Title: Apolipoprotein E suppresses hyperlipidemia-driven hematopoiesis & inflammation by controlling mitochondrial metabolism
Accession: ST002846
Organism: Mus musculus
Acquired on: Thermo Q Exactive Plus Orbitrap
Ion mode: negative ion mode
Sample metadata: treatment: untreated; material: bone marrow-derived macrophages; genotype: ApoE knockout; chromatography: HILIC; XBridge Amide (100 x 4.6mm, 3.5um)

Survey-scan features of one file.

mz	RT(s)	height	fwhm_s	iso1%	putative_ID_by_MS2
60.0171	945	3.5e6	28	-
96.9697	950	2.1e6	37	1
89.0248	959	4.3e6	10	-
61.0180	971	2.1e6	16	-
89.0247	978	4.9e6	61	-
89.0247	984	4.9e6	12	-
96.9697	984	1.9e6	11	-
89.0247	985	4.7e6	5	-
60.0171	992	3.5e6	9	-
96.9696	992	2.0e6	7	1
61.9883	992	1.4e6	184	-
119.0172	998	1.7e6	103	-
61.9883	999	1.5e6	9	-
60.0171	1005	3.7e6	7	-
96.9697	1008	1.9e6	7	-
89.0247	1010	4.7e6	9	-
155.0019	1015	1.2e7	102	-
89.0247	1015	4.6e6	16	-
96.9697	1022	1.9e6	11	-
60.0171	1029	3.5e6	32	-
61.9883	1029	1.6e6	18	-
89.0247	1031	4.9e6	32	-
119.0350	1033	8.7e6	25	-
61.9883	1036	1.6e6	7	-
60.0171	1040	3.3e6	7	-
61.9883	1042	1.7e6	16	-
128.0354	1047	1.3e6	25	-	C5H6NO3-
96.9697	1061	2.1e6	23	-
89.0247	1066	4.8e6	23	-
119.0172	1068	1.8e6	49	-
128.0354	1068	1.2e6	21	-	C5H6NO3-
119.0350	1070	9.0e6	26	-
89.0247	1071	5.0e6	7	-
60.0171	1075	3.5e6	44	-
61.0180	1078	2.0e6	7	-
89.0247	1084	5.2e6	12	-
96.9697	1084	2.1e6	16	-
128.0354	1091	1.3e6	49	-	C5H6NO3-
60.0171	1096	3.5e6	9	-
89.0247	1099	5.6e6	16	-
119.0172	1105	1.9e6	47	-
96.9697	1106	2.3e6	23	-
61.9883	1108	1.9e6	14	-
89.0247	1111	6.0e6	12	-
89.0247	1118	6.3e6	16	-
119.0350	1124	1.0e7	50	-
60.0171	1125	3.8e6	7	-
89.0247	1129	6.8e6	16	-
96.9697	1136	2.5e6	24	-
